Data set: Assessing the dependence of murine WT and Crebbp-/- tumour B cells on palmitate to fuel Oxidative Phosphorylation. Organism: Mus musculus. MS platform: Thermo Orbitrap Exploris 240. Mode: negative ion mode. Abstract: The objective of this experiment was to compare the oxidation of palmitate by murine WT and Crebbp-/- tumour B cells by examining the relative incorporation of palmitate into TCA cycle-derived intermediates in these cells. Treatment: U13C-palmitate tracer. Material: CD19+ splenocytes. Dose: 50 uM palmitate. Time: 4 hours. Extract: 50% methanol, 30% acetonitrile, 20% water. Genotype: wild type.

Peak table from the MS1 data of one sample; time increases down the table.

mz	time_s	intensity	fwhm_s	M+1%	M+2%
855.725	909	5.7e5	10	-	-
758.779	909	5.2e5	6	-	-
739.428	909	5.0e5	7	-	-
190.955	909	4.4e5	11	-	-
526.841	909	4.3e5	6	-	-
747.788	909	4.2e5	5	-	-
482.871	909	3.7e5	8	-	-
610.823	909	3.6e5	6	-	-
694.806	909	3.4e5	6	-	-
800.770	909	3.3e5	11	-	-
717.445	909	3.2e5	7	-	-
181.009	909	2.8e5	16	-	-
296.919	909	2.8e5	14	-	-
730.785	909	2.7e5	6	-	-
810.071	909	2.7e5	13	-	-
495.841	909	2.6e5	12	-	-
253.927	909	2.6e5	6	-	-
652.815	909	2.4e5	11	-	-
282.940	909	2.4e5	13	-	-
719.095	909	2.3e5	13	93	-
136.983	909	2.3e5	16	-	-
183.984	909	2.2e5	10	-	-
99.006	909	2.2e5	9	-	-
823.410	909	2.1e5	15	-	-
886.725	909	2.1e5	9	-	-
702.792	909	2.1e5	6	-	-
676.112	909	2.0e5	14	-	-
754.417	909	1.9e5	19	-	-
750.262	909	1.8e5	16	82	-
473.859	909	1.7e5	11	-	-
399.870	909	1.3e5	6	-	-
838.057	910	6.5e5	12	-	-
860.047	910	6.1e5	20	-	-
674.797	910	5.9e5	10	-	-
416.899	910	5.5e5	12	-	-
81.046	910	5.4e5	83	-	-
580.312	910	5.4e5	8	87	-
716.788	910	5.1e5	9	-	-
537.832	910	5.0e5	10	-	-
633.294	910	4.9e5	10	83	-
663.806	910	4.6e5	7	-	-
897.703	910	4.4e5	6	-	-
866.717	910	3.9e5	9	-	-
895.367	910	3.9e5	11	-	-
864.718	910	3.7e5	10	-	-
811.761	910	3.6e5	10	-	-
124.002	910	3.5e5	16	-	-
122.965	910	3.2e5	11	-	-
359.891	910	3.2e5	8	-	-
293.920	910	3.1e5	9	-	-
71.011	910	3.0e5	11	-	-
527.330	910	2.9e5	8	71	-
82.974	910	2.9e5	12	-	-
788.088	910	2.8e5	12	-	-
732.429	910	2.8e5	9	-	-
684.108	910	2.6e5	7	-	-
226.930	910	2.5e5	9	-	-
774.749	910	2.5e5	13	-	-
789.739	910	2.5e5	16	89	-
73.976	910	2.4e5	9	-	-
708.272	910	2.3e5	12	-	-
845.222	910	2.3e5	11	121	-
767.751	910	2.3e5	8	83	-
697.107	910	2.2e5	10	-	-
454.876	910	2.0e5	8	-	-
725.108	910	1.9e5	13	-	-
838.725	910	1.8e5	12	-	-
588.835	910	1.8e5	9	-	-
222.915	910	1.7e5	21	-	-
355.901	910	1.6e5	11	-	-
165.973	910	1.6e5	13	-	-
761.253	910	1.5e5	16	-	-
845.392	910	1.5e5	12	189	-
344.877	910	1.5e5	15	-	-
70.311	910	1.4e5	12	-	-
372.893	910	1.4e5	16	-	-
856.228	910	1.4e5	8	-	-
394.851	910	1.4e5	9	-	-
402.884	910	1.3e5	7	-	-
91.971	910	1.3e5	10	-	-
163.994	910	1.3e5	9	-	-
82.085	910	1.3e5	15	-	-
770.272	910	1.1e5	9	-	-
72.755	910	1.0e5	8	-	-
168.973	910	8.5e4	11	-	-
719.263	911	6.7e5	12	95	-
91.022	911	6.1e5	70	-	-
73.030	911	5.5e5	52	-	-
739.258	911	5.2e5	14	55	-
82.975	911	3.8e5	11	-	-
704.106	911	3.4e5	14	-	-
772.745	911	3.0e5	6	-	-
711.434	911	3.0e5	15	-	-
399.884	911	2.5e5	10	-	-
205.966	911	2.4e5	9	-	-
692.782	911	2.3e5	13	-	-
73.726	911	2.0e5	5	-	-
76.198	911	1.9e5	8	-	-
454.852	911	1.8e5	14	-	-
348.912	911	1.7e5	14	-	-
